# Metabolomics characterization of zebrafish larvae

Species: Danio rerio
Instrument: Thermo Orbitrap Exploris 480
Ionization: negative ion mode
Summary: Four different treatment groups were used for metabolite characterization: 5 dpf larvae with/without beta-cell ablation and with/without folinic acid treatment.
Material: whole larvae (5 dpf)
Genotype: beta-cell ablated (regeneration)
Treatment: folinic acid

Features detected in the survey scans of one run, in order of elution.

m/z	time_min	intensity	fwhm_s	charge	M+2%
238.981	7.47	1.1e5	5	-	-
283.264	7.47	1.1e5	18	-	-
262.032	7.47	1.1e5	6	-	-
201.040	7.47	8.3e4	5	-	-
205.035	7.47	7.9e4	16	-	-
342.071	7.47	6.5e4	4	-	-
527.970	7.47	6.2e4	3	-	-
151.040	7.47	6.1e4	6	-	-
229.083	7.47	6.0e4	3	-	-
178.960	7.47	6.0e4	3	-	-
280.450	7.47	5.9e4	4	-	-
333.080	7.47	5.6e4	7	-	-
445.053	7.48	4.6e5	4	-	-
219.023	7.48	3.4e5	5	-	-
121.033	7.48	2.9e5	4	-	-
184.010	7.48	2.7e5	12	-	-
96.966	7.48	2.3e5	4	-	-
260.000	7.48	2.1e5	4	-	-
254.959	7.48	2.0e5	6	-	-
709.121	7.48	1.8e5	3	-	-
319.973	7.48	1.6e5	4	-	-
735.171	7.48	1.6e5	3	-	-
642.092	7.48	1.5e5	69	-	-
312.965	7.48	1.5e5	4	-	-
358.066	7.48	1.2e5	5	-	-
293.987	7.48	1.2e5	3	-	-
344.631	7.48	1.2e5	3	-	-
119.017	7.48	1.1e5	4	-	-
445.098	7.48	1.1e5	3	-	-
134.018	7.48	1.0e5	21	-	-
270.985	7.48	1.0e5	5	-	-
651.210	7.48	8.8e4	4	-	-
301.475	7.48	8.6e4	5	-	-
338.989	7.48	8.5e4	10	-	-
349.054	7.48	5.3e4	5	-	-
85.004	7.49	5.8e5	13	-	-
202.120	7.49	2.3e5	9	-	-
316.589	7.49	1.9e5	4	-	-
70.800	7.49	1.1e5	3	-	-
171.030	7.49	9.2e4	8	-	-
172.958	7.49	8.6e4	14	-	-
129.056	7.49	8.3e4	5	-	-
164.957	7.49	7.3e4	7	-	-
196.994	7.49	7.0e4	7	-	-
272.089	7.49	6.6e4	4	-	-
311.080	7.50	6.2e5	4	-	-
312.083	7.50	5.1e5	5	-	-
217.003	7.50	4.9e5	13	-	-
635.188	7.50	4.2e5	4	-	-
312.579	7.50	3.5e5	4	-	-
318.591	7.50	3.5e5	4	-	-
212.085	7.50	3.3e5	4	-	-
623.166	7.50	2.5e5	4	-	-
130.051	7.50	2.4e5	6	-	-
310.578	7.50	2.0e5	3	-	-
201.026	7.50	2.0e5	12	-	-
292.487	7.50	1.8e5	5	-	-
269.089	7.50	1.8e5	6	-	-
346.054	7.50	1.7e5	6	-	-
478.004	7.50	1.1e5	5	-	-
300.455	7.50	8.0e4	5	-	-
252.924	7.50	7.6e4	7	-	-
234.914	7.50	7.2e4	8	-	-
105.019	7.50	7.1e4	18	-	-
211.082	7.50	6.0e4	3	-	-
118.016	7.50	5.4e4	11	-	-
493.984	7.51	6.1e5	5	-	-
111.009	7.51	3.6e5	7	-	-
159.077	7.51	1.9e5	6	-	-
87.009	7.51	1.8e5	19	-	-
240.977	7.51	1.6e5	5	-	-
333.029	7.51	1.5e5	3	-	-
246.489	7.51	1.4e5	5	-	-
492.982	7.51	1.3e5	5	-	-
273.465	7.51	8.2e4	5	-	-
634.184	7.51	8.2e4	5	-	-
186.017	7.51	6.3e4	3	-	-
316.087	7.51	6.1e4	3	-	-
269.212	7.51	5.5e4	25	-	-
193.024	7.53	2.4e5	20	-	-
191.011	7.53	8.2e4	4	-	-
450.162	7.53	6.7e4	7	-	-
251.962	7.53	6.5e4	4	-	-
166.088	7.54	4.4e5	3	-	-
265.068	7.54	1.8e5	4	-	-
91.044	7.54	1.5e5	5	-	-
165.085	7.54	6.9e4	4	-	-
886.133	7.54	6.9e4	6	-	-
261.109	7.54	6.7e4	4	-	-
184.028	7.54	5.6e4	4	-	-
402.995	7.55	5.0e5	7	-	-
189.052	7.55	3.8e5	4	-	-
350.107	7.55	3.6e5	5	-	-
271.070	7.55	2.2e5	6	1	-
261.132	7.55	1.6e5	3	-	-
258.075	7.55	1.5e5	5	-	-
365.135	7.55	1.5e5	5	-	-
250.021	7.55	1.4e5	5	-	-
203.104	7.55	1.4e5	4	-	-
291.168	7.55	1.3e5	3	-	-
337.082	7.55	1.1e5	5	-	-
457.085	7.55	1.0e5	3	-	-
206.103	7.55	8.9e4	4	-	-
212.065	7.55	8.8e4	5	-	-
359.109	7.55	8.6e4	3	-	-
886.214	7.55	8.2e4	2	-	-
265.995	7.55	7.7e4	4	-	-
347.121	7.55	6.7e4	5	-	-
146.082	7.55	6.6e4	5	-	-
166.095	7.55	6.1e4	3	-	-
481.977	7.56	3.1e5	6	1	-
220.119	7.56	2.3e5	4	-	-
355.088	7.56	1.2e5	5	-	-
402.011	7.56	1.2e5	8	-	-
307.981	7.56	1.0e5	7	-	-
356.100	7.56	9.5e4	4	-	-
886.056	7.56	7.1e4	4	-	-
257.474	7.56	6.2e4	3	-	-
886.289	7.56	6.0e4	5	-	-
246.496	7.56	5.6e4	5	-	-
885.980	7.57	1.0e5	4	-	-
287.125	7.58	3.9e5	5	1	-
341.076	7.58	3.4e5	5	-	-
494.001	7.58	1.5e5	6	-	-
385.102	7.58	7.5e4	3	-	-
103.015	7.59	1.2e5	69	-	-
149.072	7.59	7.7e4	5	-	-
486.220	7.60	1.3e5	4	-	-
217.989	7.60	1.3e5	5	-	-
334.436	7.60	8.2e4	7	-	-
384.118	7.60	6.1e4	3	-	-
85.004	7.62	5.7e5	8	-	-
641.091	7.62	3.3e5	212	-	-
521.983	7.62	2.9e5	5	1	-
537.002	7.62	2.0e5	5	-	-
289.115	7.62	1.8e5	4	-	-
321.060	7.62	1.7e5	14	-	-
810.309	7.62	1.5e5	5	2	-
195.114	7.62	7.7e4	4	-	-
513.314	7.62	7.6e4	5	-	-
226.128	7.62	7.2e4	5	-	-
281.031	7.62	6.5e4	4	-	-
233.155	7.62	5.8e4	62	-	-
387.165	7.62	5.7e4	3	-	-
219.978	7.62	5.6e4	5	-	-
185.093	7.62	5.3e4	14	-	-
123.061	7.63	5.3e5	6	-	-
216.028	7.63	4.8e5	5	-	-
77.028	7.63	3.8e5	3	-	-
173.009	7.63	2.1e5	21	-	-
196.895	7.63	2.0e5	5	-	-
442.017	7.63	1.8e5	4	-	-
457.036	7.63	1.3e5	5	-	-
163.025	7.63	1.1e5	16	-	-
136.024	7.63	1.0e5	20	-	-
129.019	7.63	1.0e5	18	-	-
115.004	7.63	9.1e4	20	-	-
381.042	7.63	8.2e4	3	-	-
232.014	7.63	7.7e4	5	-	-
156.028	7.63	6.8e4	4	-	-
259.070	7.63	5.7e4	4	-	-
259.971	7.63	5.5e4	5	-	-
331.128	7.64	4.7e5	4	1	-
375.154	7.64	4.1e5	4	1	-
196.036	7.64	3.1e5	20	-	-
189.088	7.64	2.8e5	6	-	-
397.115	7.64	2.0e5	4	1	-
893.844	7.64	2.0e5	5	-	-
179.038	7.64	1.3e5	97	-	-
147.030	7.64	1.1e5	21	-	-
170.013	7.64	1.1e5	4	-	-
452.049	7.64	1.0e5	5	-	-
809.808	7.64	7.7e4	6	-	-
303.095	7.64	7.3e4	8	-	-
439.097	7.65	3.6e5	5	-	-
894.346	7.65	3.6e5	5	2	-
180.095	7.65	3.0e5	5	-	-
452.121	7.65	1.5e5	6	-	-
280.088	7.65	1.2e5	5	-	-
294.077	7.65	7.9e4	4	-	-
892.841	7.65	6.8e4	4	2	-
389.168	7.65	6.6e4	5	-	-
195.033	7.65	5.7e4	16	-	-
181.107	7.66	2.0e5	5	-	-
112.052	7.67	1.4e5	51	-	-
518.143	7.68	3.3e5	5	-	-
164.039	7.68	3.0e5	7	-	-
365.134	7.68	1.8e5	5	-	-
341.109	7.68	1.7e5	5	-	-
175.072	7.68	1.7e5	5	-	-
505.118	7.68	1.1e5	5	-	-
440.100	7.68	9.8e4	5	-	-
257.091	7.68	7.3e4	5	-	-
109.041	7.69	3.8e5	3	-	-
98.025	7.69	7.0e4	11	-	-
106.041	7.69	6.8e4	4	-	-
280.995	7.71	1.4e5	5	-	-
408.206	7.71	1.3e5	4	-	-
298.142	7.71	1.0e5	4	-	-
101.072	7.71	8.0e4	5	-	-
378.013	7.71	5.9e4	6	-	-
332.103	7.71	5.6e4	5	-	-
438.105	7.72	4.5e5	4	-	-
313.113	7.72	3.4e5	3	-	-
145.069	7.72	3.2e5	5	-	-
286.081	7.72	3.1e5	5	1	-
146.059	7.72	3.0e5	5	-	-
151.069	7.72	2.7e5	5	-	-
145.055	7.72	2.4e5	5	-	-
145.054	7.72	2.3e5	5	-	-
312.026	7.72	2.3e5	4	-	-
265.021	7.72	2.2e5	5	-	-
145.068	7.72	2.1e5	6	-	-
329.087	7.72	1.9e5	4	-	-
250.050	7.72	1.7e5	5	-	-
134.062	7.72	1.5e5	5	-	-
403.195	7.72	1.3e5	3	-	-
220.062	7.72	1.3e5	4	-	-
323.078	7.72	1.3e5	3	-	-
145.051	7.72	1.2e5	4	-	-
125.036	7.72	1.2e5	5	-	-
335.139	7.72	1.1e5	3	-	-
182.059	7.72	1.1e5	5	-	-
373.210	7.72	9.3e4	3	-	-
213.049	7.72	8.7e4	5	-	-
487.178	7.72	8.4e4	4	-	-
437.102	7.72	8.3e4	3	-	-
301.117	7.72	8.1e4	4	-	-
151.076	7.72	7.8e4	5	-	-
383.115	7.72	7.7e4	8	-	-
191.011	7.72	7.6e4	7	-	-
303.051	7.72	7.1e4	4	-	-
401.130	7.72	7.0e4	5	-	-
84.046	7.72	6.5e4	4	-	-
426.104	7.72	6.4e4	4	-	-
111.020	7.72	6.1e4	39	-	-
339.113	7.72	5.9e4	4	-	-
109.041	7.73	4.2e5	3	-	-
255.139	7.73	9.2e4	5	-	-
229.060	7.73	8.1e4	5	-	-
211.109	7.74	6.2e4	5	-	-
287.101	7.76	2.4e5	7	1	-
256.130	7.76	7.4e4	6	-	-
272.086	7.76	6.0e4	6	-	-
202.012	7.79	2.3e5	7	-	-
161.057	7.79	8.7e4	6	-	-
108.042	7.79	8.0e4	7	-	-
838.350	7.79	7.9e4	7	-	-
202.066	7.79	7.0e4	48	-	-
202.089	7.79	5.9e4	27	-	-
137.054	7.80	2.0e5	7	-	-
678.279	7.80	1.4e5	5	-	-
113.036	7.80	1.3e5	8	-	-
272.065	7.80	1.3e5	5	-	-
647.265	7.80	1.1e5	8	-	-
314.113	7.80	8.6e4	6	-	-
275.094	7.80	8.2e4	6	-	-
85.004	7.81	6.2e5	10	-	-
276.098	7.81	6.2e5	6	-	-
648.268	7.81	3.8e5	6	1	-
229.023	7.81	2.4e5	6	-	-
93.009	7.81	2.1e5	39	-	-
647.767	7.81	2.1e5	6	1	-
342.120	7.81	2.1e5	5	1	-
265.056	7.81	1.9e5	7	-	-
374.075	7.81	1.4e5	6	-	-
265.075	7.81	7.8e4	60	-	-
387.200	7.81	6.7e4	5	-	-
677.777	7.81	6.7e4	5	-	-
223.994	7.81	6.1e4	5	-	-
186.038	7.81	6.1e4	5	-	-
697.257	7.81	6.0e4	6	-	-
374.114	7.81	5.7e4	6	-	-
74.025	7.82	2.0e5	3	-	-
104.043	7.82	1.2e5	62	-	-
87.009	7.82	1.0e5	6	-	-
382.114	7.82	5.4e4	6	-	-
762.315	7.83	4.6e5	5	1	-
239.077	7.83	2.2e5	4	-	-
780.791	7.83	2.1e5	5	2	-
222.062	7.83	1.9e5	5	-	-
761.312	7.83	1.3e5	5	-	-
196.895	7.83	9.6e4	10	-	-
188.068	7.83	9.1e4	5	-	-
384.098	7.83	8.0e4	4	-	-
722.797	7.83	7.7e4	3	-	-
670.276	7.83	7.6e4	3	2	-
784.325	7.83	7.4e4	5	2	-
760.810	7.83	7.1e4	6	-	-
277.033	7.83	5.8e4	4	-	-
171.078	7.83	5.7e4	6	-	-
731.301	7.84	5.7e5	6	-	-
761.813	7.84	2.9e5	5	1	-
730.800	7.84	2.8e5	6	-	-
755.307	7.84	2.3e5	6	-	-
730.298	7.84	1.7e5	6	-	-
754.806	7.84	1.4e5	6	1	-
723.299	7.84	1.4e5	5	-	-
780.290	7.84	9.6e4	5	-	-
729.796	7.84	7.7e4	6	-	-
753.806	7.84	7.4e4	4	2	-
365.051	7.84	7.1e4	26	-	-
156.001	7.84	5.5e4	68	-	-
85.004	7.87	5.7e5	21	-	-
96.976	7.90	8.5e4	7	-	-
401.130	7.91	5.0e5	5	1	-
845.850	7.91	4.3e5	6	2	-
439.086	7.91	4.3e5	4	1	-
814.334	7.91	4.1e5	5	-	-
839.343	7.91	3.9e5	4	1	-
864.827	7.91	3.6e5	5	2	-
341.109	7.91	3.4e5	5	1	-
161.046	7.91	2.4e5	7	-	-
838.842	7.91	2.3e5	4	1	-
813.832	7.91	2.3e5	6	-	-
384.115	7.91	2.3e5	5	1	-
387.115	7.91	2.1e5	5	1	-
864.326	7.91	1.9e5	5	-	-
90.706	7.91	1.6e5	4	-	-
807.336	7.91	1.4e5	4	-	-
813.331	7.91	1.2e5	5	-	-
888.296	7.91	1.2e5	4	1	-
837.841	7.91	1.1e5	6	2	-
90.650	7.91	1.0e5	4	-	-
888.633	7.91	8.7e4	4	-	-
806.833	7.91	7.9e4	5	-	-
844.346	7.91	7.5e4	6	2	-
863.322	7.91	6.6e4	4	2	-
158.939	7.91	6.1e4	19	-	-
812.829	7.91	5.8e4	5	-	-
876.318	7.91	5.8e4	4	-	-
176.949	7.91	5.4e4	11	-	-
888.966	7.92	6.6e4	4	-	-
761.757	7.94	1.1e5	5	2	-
202.091	7.95	6.1e4	28	-	-
357.178	7.96	1.4e5	6	1	-
451.126	7.96	1.3e5	13	-	-
302.147	7.96	8.9e4	6	-	-
318.169	7.96	7.6e4	5	-	-
239.077	7.97	5.9e5	4	1	-
222.062	7.97	4.6e5	5	1	-
225.061	7.97	1.8e5	4	1	-
353.149	7.97	1.5e5	7	-	-
413.170	7.97	1.2e5	6	-	-
94.981	7.97	1.1e5	20	-	-
96.976	7.97	1.0e5	5	-	-
277.033	7.97	6.3e4	4	-	-
174.954	7.97	5.5e4	10	-	-
899.374	7.98	5.3e5	6	2	-
274.141	7.98	4.1e5	5	1	-
898.872	7.98	3.0e5	6	-	-
897.367	7.98	6.0e4	7	2	-
898.371	7.99	1.6e5	6	-	-
288.169	7.99	1.4e5	5	-	-
252.039	7.99	1.2e5	17	-	-
288.131	8.03	2.4e5	6	1	-
286.189	8.03	1.0e5	9	1	-
842.783	8.03	7.3e4	4	2	-
120.032	8.04	1.8e5	6	-	-
140.986	8.05	1.3e5	92	-	-
252.988	8.07	5.3e4	38	-	-
116.929	8.08	1.1e5	22	-	-
270.003	8.09	6.8e4	50	-	-
485.161	8.09	6.6e4	11	-	-
266.088	8.09	5.6e4	7	-	-
120.032	8.10	1.9e5	9	-	-
98.025	8.10	1.1e5	5	-	-
106.041	8.10	1.1e5	4	-	-
98.972	8.10	7.2e4	11	-	-
258.182	8.13	1.4e5	16	1	-
239.115	8.13	9.3e4	6	-	-
208.119	8.13	5.9e4	10	-	-
222.135	8.14	1.7e5	12	1	-
205.119	8.14	5.4e4	11	-	-
83.025	8.17	1.8e5	9	-	-
75.009	8.17	1.3e5	52	-	-
87.009	8.17	9.1e4	18	-	-
124.002	8.20	1.8e5	3	-	-
244.093	8.22	2.6e5	7	-	-
267.079	8.22	8.4e4	8	-	-
235.076	8.22	6.5e4	7	-	-
197.102	8.23	3.5e5	6	-	-
243.042	8.23	1.8e5	7	1	-
296.083	8.23	1.2e5	6	-	-
319.037	8.23	9.6e4	8	-	-
343.074	8.23	6.9e4	7	-	-
247.093	8.23	6.4e4	7	-	-
196.099	8.23	5.9e4	7	-	-
337.001	8.23	5.6e4	8	-	-
197.109	8.23	5.3e4	6	-	-
220.088	8.24	1.8e5	7	-	-
83.025	8.24	1.5e5	4	-	-
119.035	8.25	2.8e5	10	-	-
124.002	8.25	2.5e5	6	-	-
272.173	8.25	7.3e4	6	-	-
85.004	8.28	4.5e5	6	-	-
195.051	8.29	4.1e5	40	-	-
106.041	8.30	1.0e5	13	-	-
112.986	8.31	1.7e5	19	-	-
194.906	8.33	4.0e5	30	-	-
